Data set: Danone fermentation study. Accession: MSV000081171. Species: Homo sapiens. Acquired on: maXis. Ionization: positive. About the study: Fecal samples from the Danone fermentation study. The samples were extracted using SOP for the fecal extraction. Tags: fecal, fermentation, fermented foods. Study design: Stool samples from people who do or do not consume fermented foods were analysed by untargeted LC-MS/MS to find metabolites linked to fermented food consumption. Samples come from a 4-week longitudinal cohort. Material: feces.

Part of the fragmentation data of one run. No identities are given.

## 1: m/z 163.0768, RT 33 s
m/z	Relative
105.034	100
113.963	5
114.045	9
120.079	5
127.077	7
139.985	7
145.016	15
163.076	83

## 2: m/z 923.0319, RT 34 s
m/z	Relative
164.957	7
245.936	14
247.933	34
248.924	7
299.926	11
319.933	12
320.929	7
321.928	24
337.946	7
342.918	11
433.940	14
453.951	13
454.932	6
545.959	9
565.958	22
566.949	14
624.171	6
675.986	14
677.977	74
678.975	17
789.987	100
791.001	15

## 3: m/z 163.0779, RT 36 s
m/z	Relative
105.033	100
106.039	7
110.061	9
119.002	8
132.002	8
132.043	11
139.051	10
145.054	8
146.060	6
150.016	6
150.967	6
154.968	7
155.002	10
163.075	86

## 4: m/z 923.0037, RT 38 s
m/z	Relative
245.935	6
247.933	23
248.915	6
299.930	6
319.933	10
321.932	18
339.939	6
433.941	8
451.955	7
453.950	11
454.937	8
545.952	9
563.978	6
565.966	23
657.958	7
677.906	6
677.976	57
678.978	14
769.985	7
789.990	66
790.994	10
923.013	100

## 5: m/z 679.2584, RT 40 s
m/z	Relative
257.068	2
305.097	2
324.991	2
337.039	2
337.104	50
338.109	8
365.136	100
366.140	26
390.826	3
486.562	2
569.513	2
605.015	2

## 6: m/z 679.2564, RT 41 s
m/z	Relative
232.030	2
337.105	45
338.107	8
365.135	100
366.137	16
367.149	2

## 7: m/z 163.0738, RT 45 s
m/z	Relative
87.043	4
95.049	5
105.034	68
108.984	6
118.074	8
126.053	13
127.041	4
131.976	6
139.988	6
147.060	9
163.076	100

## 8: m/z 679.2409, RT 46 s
m/z	Relative
91.121	3
149.056	3
163.074	2
300.946	2
337.103	39
338.082	3
338.111	10
365.037	2
365.136	100
366.136	23
367.146	4

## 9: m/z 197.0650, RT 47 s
m/z	Relative
82.038	12
83.049	10
95.104	12
105.035	12
105.050	13
112.086	8
124.038	7
140.025	11
140.050	18
150.052	8
150.097	6
154.943	7
161.099	6
173.053	7
177.108	6
179.066	9
181.087	7
182.046	7
186.994	8
190.926	7
194.944	6
197.067	100

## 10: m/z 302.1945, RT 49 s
m/z	Relative
97.027	5
97.067	8
102.091	10
123.116	33
143.054	5
149.058	6
163.078	12
165.057	5
190.043	6
205.037	6
213.160	7
223.054	6
228.101	5
231.053	8
253.112	7
257.043	6
267.065	10
267.166	8
267.898	8
270.969	6
283.965	9
302.197	100

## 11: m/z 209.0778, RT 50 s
m/z	Relative
77.033	7
96.892	5
98.986	6
105.032	22
114.924	6
128.035	5
140.962	6
145.014	9
149.060	58
150.061	6
163.055	6
167.023	10
179.062	5
181.029	4
185.084	8
191.023	7
205.040	6
209.076	100

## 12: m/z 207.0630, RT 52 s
m/z	Relative
105.032	36
109.077	8
111.019	10
131.037	7
136.088	7
146.061	8
149.098	9
150.027	8
161.070	7
164.970	8
167.008	8
167.072	9
169.969	7
171.070	24
180.997	8
182.795	14
182.967	9
187.963	8
188.896	7
189.075	12
197.012	7
207.061	100

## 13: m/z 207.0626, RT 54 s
m/z	Relative
81.067	6
105.001	7
127.073	5
138.965	6
140.044	9
145.017	5
147.053	6
147.111	5
165.119	13
167.062	4
170.056	9
179.072	6
182.980	5
189.070	12
197.007	12
199.186	6
205.064	12
207.060	100

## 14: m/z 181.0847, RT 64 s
m/z	Relative
95.050	4
95.971	5
97.972	4
105.030	6
113.962	4
115.983	6
123.081	3
124.047	3
129.981	4
137.020	5
141.958	10
150.054	3
152.995	4
159.059	3
159.949	4
159.970	3
167.100	3
177.008	4
177.956	4
177.978	3
181.083	100

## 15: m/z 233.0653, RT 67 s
m/z	Relative
95.088	17
100.140	25
105.033	100
106.037	24
139.050	17
155.071	17
160.995	21
167.069	21
179.003	37
182.052	19
187.088	20
191.941	14
193.981	13
205.036	17
209.055	33
209.156	19
209.949	18
211.029	14
212.176	18
215.023	16
218.069	42
221.999	18

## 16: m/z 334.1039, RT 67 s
m/z	Relative
86.095	4
89.068	4
105.033	12
106.033	3
149.060	100
150.064	18
151.066	5
165.973	3
173.036	2
173.099	3
178.999	3
181.009	2
194.978	3
205.119	3
237.083	4
240.041	3
244.909	3
262.036	2
279.016	3
316.185	2
332.124	5
332.178	5

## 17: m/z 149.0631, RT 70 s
m/z	Relative
88.012	5
98.975	8
102.970	4
105.033	100
106.035	7
115.998	5
121.074	4
125.003	5
125.037	5
128.018	5
131.929	4
136.932	5

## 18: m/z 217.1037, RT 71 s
m/z	Relative
105.033	100
111.043	6
118.920	6
154.118	6
165.992	8
174.085	7
176.933	7
177.128	6
179.002	14
180.014	7
180.070	7
181.094	7
182.029	7
194.083	6
195.049	8
197.017	33
200.134	8
201.057	9
204.059	8
204.982	10
209.085	9
217.102	26

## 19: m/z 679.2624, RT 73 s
m/z	Relative
153.055	3
180.064	2
240.051	2
287.049	2
298.993	3
337.105	55
338.110	11
339.099	4
365.051	4
365.136	100
366.138	22
367.108	2
367.150	5
390.973	2
435.851	2
521.147	2
527.913	2
553.129	3
622.213	2

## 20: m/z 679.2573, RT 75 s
m/z	Relative
149.059	4
238.043	2
285.032	2
285.065	3
325.917	3
337.020	2
337.105	68
338.111	11
339.107	3
340.115	3
359.010	4
365.089	6
365.136	100
366.139	32
367.140	5
367.983	3
369.159	2
412.971	2
485.267	4
559.001	2
561.901	3
581.710	3

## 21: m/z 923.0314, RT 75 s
m/z	Relative
229.924	12
236.960	8
245.935	15
247.932	36
248.913	14
256.967	8
268.924	9
299.925	9
319.929	10
321.929	12
339.938	16
341.935	10
453.953	19
543.976	11
545.954	9
565.967	19
657.962	12
675.982	9
677.980	66
789.881	8
789.989	100
790.992	25

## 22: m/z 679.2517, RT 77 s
m/z	Relative
334.821	2
337.105	48
338.054	2
338.103	9
338.138	3
339.110	3
365.137	100
366.137	23
409.688	2
594.578	2

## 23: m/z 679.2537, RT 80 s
m/z	Relative
337.105	55
338.106	7
365.083	5
365.137	100
366.142	18
461.719	2
467.178	3
591.125	3

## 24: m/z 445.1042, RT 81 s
m/z	Relative
132.100	12
136.929	24
182.026	19
214.264	24
220.122	18
226.960	12
233.027	16
233.075	100
252.061	13
271.108	19
274.841	13
284.879	14
300.034	18
313.104	12
316.031	19
324.996	14
370.956	15
372.047	14
377.033	16
382.823	16
415.089	15
435.090	16

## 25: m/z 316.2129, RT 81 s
m/z	Relative
105.034	10
149.059	100
150.062	10

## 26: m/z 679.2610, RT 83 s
m/z	Relative
337.104	53
338.109	7
365.136	100
366.142	14
367.136	6

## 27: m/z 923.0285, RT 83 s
m/z	Relative
229.917	11
245.938	8
247.931	26
248.919	7
250.911	16
319.937	17
321.929	10
341.934	11
342.926	9
431.943	13
433.942	10
451.951	10
453.949	10
454.928	8
543.969	7
545.958	9
565.955	30
657.970	10
675.980	13
677.973	56
789.989	100
790.998	22

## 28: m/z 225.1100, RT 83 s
m/z	Relative
105.031	14
126.052	12
133.024	6
136.930	9
140.997	6
151.077	8
164.070	8
165.913	6
182.940	7
184.951	6
195.020	11
195.090	7
199.070	6
202.892	6
204.040	6
206.081	6
209.150	7
225.112	100

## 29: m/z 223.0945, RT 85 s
m/z	Relative
105.030	23
121.102	6
126.052	8
127.052	11
142.946	6
154.180	7
159.966	10
177.977	7
178.997	7
188.034	13
190.049	7
202.046	7
203.053	6
205.067	6
211.082	8
212.958	8
220.915	7
223.092	100

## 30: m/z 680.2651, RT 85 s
m/z	Relative
215.097	2
267.056	2
306.850	2
337.103	66
338.106	15
339.114	8
365.136	100
366.135	15
366.203	2
367.135	3
384.169	2
469.044	3
678.215	2

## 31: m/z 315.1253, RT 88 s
m/z	Relative
105.034	10
149.059	100
150.062	10
159.063	3
216.122	5

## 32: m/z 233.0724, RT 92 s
m/z	Relative
105.032	100
145.023	14
147.952	15
159.068	28
160.165	20
178.051	15
179.000	23
188.041	13
195.010	16
202.907	19
209.064	48
211.023	15
215.011	28
215.134	25
217.110	14
219.049	22
220.991	12
222.945	14

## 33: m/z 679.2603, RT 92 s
m/z	Relative
192.910	2
194.004	2
332.930	2
337.105	65
338.103	12
365.077	4
365.135	100
366.102	5
366.139	27
367.090	2
367.150	3
368.143	2
406.949	3
441.210	3
446.009	2
463.095	3
597.951	2
616.000	3

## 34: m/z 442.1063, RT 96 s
m/z	Relative
111.045	19
128.075	15
139.013	23
139.040	17
163.078	19
179.000	15
187.045	18
209.019	21
233.078	100
240.109	15
273.081	16
285.007	16
291.087	61
296.105	17
310.060	15
319.065	16
334.097	27
338.114	17
356.849	15
399.083	21
423.218	17
440.174	16

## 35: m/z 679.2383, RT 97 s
m/z	Relative
195.031	2
196.912	3
215.015	2
291.082	3
293.046	2
337.105	62
338.107	11
339.108	2
365.137	100
366.098	3
366.145	16
367.153	3
389.386	2
462.487	3
464.087	3
467.163	3
483.193	2
563.117	2

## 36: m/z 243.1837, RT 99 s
m/z	Relative
77.037	5
81.071	6
95.088	4
102.092	26
105.069	4
111.067	3
116.107	4
123.118	6
136.064	4
138.087	6
154.943	5
161.094	6
183.135	4
184.133	4
184.206	5
192.073	4
196.925	5
198.018	3
199.173	5
201.258	5
233.063	4
243.185	100

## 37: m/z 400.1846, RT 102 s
m/z	Relative
139.042	9
164.055	15
164.078	7
180.066	10
195.191	10
206.930	7
215.026	19
237.965	10
238.127	100
239.125	15
241.083	7
247.999	7
276.099	7
286.969	7
299.171	7
338.108	16
367.092	9
371.075	8
382.122	8
382.160	8
398.172	8
400.185	39

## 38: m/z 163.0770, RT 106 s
m/z	Relative
91.046	6
105.034	23
107.030	9
117.049	5
127.075	6
141.010	6
145.006	7
148.040	6
151.053	6
155.974	5
163.076	100

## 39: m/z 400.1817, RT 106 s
m/z	Relative
98.059	6
123.009	6
149.058	13
152.056	12
164.058	14
167.069	7
170.980	7
179.002	8
188.074	8
197.017	10
223.110	10
238.127	100
272.076	8
283.179	6
291.008	6
293.147	8
309.107	8
330.146	7
337.027	6
381.135	6
398.390	6
400.180	54

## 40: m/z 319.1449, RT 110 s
m/z	Relative
106.038	38
132.073	51
149.055	36
151.067	32
161.068	28
177.010	31
184.099	37
204.051	30
213.851	28
220.079	32
231.076	37
242.097	45
255.062	32
257.088	29
259.117	34
260.116	26
261.137	54
277.128	62
284.172	30
303.139	100
304.169	32
311.052	30

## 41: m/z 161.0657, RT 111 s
m/z	Relative
83.048	4
105.033	16
120.031	10
125.862	4
125.951	6
126.046	5
126.083	5
131.977	7
135.050	7
138.043	6
139.052	5
161.065	100

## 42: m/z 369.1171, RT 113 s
m/z	Relative
85.080	10
113.022	7
136.079	9
137.059	7
151.034	7
160.991	7
167.111	8
188.086	7
192.037	8
194.077	7
195.051	7
195.083	7
207.051	11
249.073	8
251.079	8
266.112	13
288.077	9
321.128	11
347.057	9
367.137	24
367.199	9
369.120	100

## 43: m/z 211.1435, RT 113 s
m/z	Relative
105.032	53
126.965	3
135.091	3
138.055	4
145.054	4
148.072	2
149.059	100
150.068	5
155.072	4
163.023	2
165.138	18
175.077	4
186.975	3
192.150	2
193.107	5
193.135	28
194.136	12
208.006	3
209.047	2
211.142	53

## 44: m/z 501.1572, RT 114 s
m/z	Relative
137.062	24
164.117	5
178.088	5
183.059	6
185.079	14
203.055	10
215.021	7
221.069	5
261.116	5
267.163	6
303.127	8
341.069	6
346.301	5
357.149	6
364.186	5
371.075	7
413.124	6
419.054	5
499.116	5
499.168	7
499.245	5
501.162	100

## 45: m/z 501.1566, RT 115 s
m/z	Relative
82.931	3
137.058	20
153.053	4
203.058	3
215.019	3
233.084	4
244.157	3
269.098	3
281.179	3
303.122	5
316.089	4
317.080	3
338.116	3
354.127	2
393.116	3
454.514	4
471.078	3
475.538	3
498.201	3
499.165	4
499.197	5
501.161	100

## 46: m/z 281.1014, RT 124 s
m/z	Relative
110.974	8
124.991	7
134.064	8
153.051	10
154.062	9
161.013	9
167.068	8
169.048	10
170.048	7
177.010	8
183.061	7
185.080	32
188.050	8
223.055	20
224.054	7
232.059	24
235.098	14
237.027	10
259.064	50
263.096	14
268.069	100
277.070	14

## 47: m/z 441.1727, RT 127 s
m/z	Relative
121.082	2
162.084	2
181.051	2
183.086	3
204.078	6
205.089	2
233.078	12
259.074	2
269.148	2
286.106	3
302.095	2
305.031	2
337.122	2
362.072	2
364.054	2
370.063	2
389.025	2
413.149	2
419.032	2
425.247	2
439.162	8
441.172	100

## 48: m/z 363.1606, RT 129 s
m/z	Relative
105.032	14
149.023	10
149.086	8
158.047	8
161.061	10
163.075	21
181.072	8
182.090	10
195.972	10
201.007	8
210.093	10
211.926	9
215.021	8
216.078	8
219.981	11
248.032	8
259.092	11
273.080	8
305.157	18
341.157	8
361.182	8
363.162	100

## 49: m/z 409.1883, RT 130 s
m/z	Relative
121.080	4
147.047	5
149.061	8
163.072	5
179.031	5
207.053	5
218.032	4
227.054	4
251.048	5
251.124	5
267.047	5
269.020	5
283.121	6
288.084	5
293.095	4
330.151	4
364.196	7
367.139	4
391.194	20
407.130	6
407.217	8
409.193	100

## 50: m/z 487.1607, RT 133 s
m/z	Relative
105.030	2
149.062	3
170.088	3
172.094	2
193.066	2
197.075	4
207.032	3
207.138	2
209.079	41
210.080	11
226.019	3
227.059	3
234.081	2
267.055	2
275.117	3
283.100	2
299.146	3
301.072	100
302.079	8
348.680	2
485.196	4

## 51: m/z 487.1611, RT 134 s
m/z	Relative
187.059	5
193.086	5
209.079	29
210.080	5
227.094	5
243.063	6
245.069	5
267.120	5
269.114	6
289.112	5
290.081	5
299.143	8
301.072	100
302.069	12
303.076	11
329.099	6
385.101	5
387.232	5
471.216	7
484.127	7
484.172	7
484.216	8

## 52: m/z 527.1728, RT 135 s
m/z	Relative
178.093	8
194.970	7
220.075	8
237.118	7
251.124	11
279.113	7
283.116	14
293.017	7
297.090	9
301.080	11
307.127	7
337.101	28
338.109	16
339.143	8
342.006	8
372.079	7
466.172	10
466.196	8
524.150	8
524.264	11
525.164	10
527.172	100

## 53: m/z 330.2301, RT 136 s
m/z	Relative
106.041	5
108.082	6
109.099	4
130.124	16
131.117	5
137.062	5
138.083	4
149.017	6
149.059	100
150.059	7
179.064	5
181.051	6
213.154	8
243.089	6
263.077	4
269.080	6
281.071	5
312.149	6
312.189	4
313.115	4
314.988	5
328.223	4

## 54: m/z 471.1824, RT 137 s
m/z	Relative
139.031	5
199.058	4
209.077	5
214.119	3
225.077	6
234.084	14
237.037	4
243.085	8
259.087	4
261.110	5
281.093	5
283.157	5
318.073	4
328.112	3
339.229	4
365.107	4
371.113	4
403.140	4
421.144	4
459.658	4
469.176	4
471.184	100

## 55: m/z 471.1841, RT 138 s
m/z	Relative
147.044	3
182.085	3
200.070	4
201.035	4
209.079	3
213.068	3
231.146	3
234.086	11
235.091	4
253.100	3
259.084	3
260.070	3
261.101	5
271.153	4
312.076	4
369.097	3
405.124	3
450.180	3
451.201	4
469.111	3
469.157	5
471.183	100

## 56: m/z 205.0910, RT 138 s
m/z	Relative
98.983	9
105.037	6
118.948	5
125.088	9
134.073	8
141.094	7
143.995	9
144.068	7
145.014	9
162.054	11
162.102	6
165.111	8
181.064	19
183.080	11
183.959	9
188.071	14
190.052	8
197.013	5
205.093	100

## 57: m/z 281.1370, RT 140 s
m/z	Relative
105.035	8
110.008	4
123.045	2
123.079	2
127.076	3
150.989	2
180.026	4
189.057	3
195.068	4
204.018	3
206.040	3
222.061	3
227.110	3
231.079	4
233.054	3
245.099	3
265.114	3
265.142	5
270.069	3
279.082	7
279.183	4
281.136	100

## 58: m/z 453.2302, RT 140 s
m/z	Relative
139.042	5
173.128	5
179.017	7
198.111	5
219.142	6
226.138	7
233.130	6
252.065	5
257.082	6
271.095	5
334.108	5
337.154	7
348.112	7
349.145	7
362.129	5
380.076	6
388.150	7
409.174	10
435.120	5
435.223	32
436.218	7
453.229	100

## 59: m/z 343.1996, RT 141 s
m/z	Relative
105.034	24
112.041	3
121.100	3
123.120	4
129.073	3
145.049	11
161.096	4
163.074	100
164.080	10
165.084	3
166.024	3
181.041	5
182.050	3
202.108	28
203.110	4
243.145	19
283.129	4
297.176	3
341.095	4
341.135	5
341.189	4
343.199	36

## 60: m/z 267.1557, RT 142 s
m/z	Relative
81.032	10
107.047	9
119.083	10
122.057	9
128.069	8
152.070	10
176.044	9
178.982	9
194.084	16
197.008	10
203.024	12
203.063	9
215.089	11
230.157	8
231.124	13
237.217	9
241.171	10
249.110	14
250.117	19
252.131	9
265.170	11
267.154	100

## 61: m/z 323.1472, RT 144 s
m/z	Relative
122.060	7
137.001	7
137.068	10
138.089	8
163.093	7
165.091	11
177.031	7
186.050	8
211.066	7
216.147	7
221.098	8
250.111	7
253.976	7
258.119	8
277.161	8
281.895	8
284.091	9
290.147	8
291.091	7
304.139	8
321.106	11
323.146	100

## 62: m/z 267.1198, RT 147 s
m/z	Relative
86.095	2
123.040	2
135.081	2
139.005	2
147.116	3
153.057	2
173.092	2
182.082	2
185.066	2
187.110	2
191.096	2
205.084	2
206.082	2
213.120	2
221.155	2
231.131	3
237.109	2
244.088	2
249.045	2
258.108	2
259.112	2
267.121	100

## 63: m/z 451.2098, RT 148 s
m/z	Relative
152.070	6
175.064	4
197.079	7
229.105	6
233.080	15
239.093	8
269.059	5
288.090	4
291.132	6
293.126	5
324.160	5
326.133	7
329.041	5
329.150	5
347.143	7
367.093	6
382.139	5
393.204	12
420.671	6
435.226	7
449.224	6
451.216	100
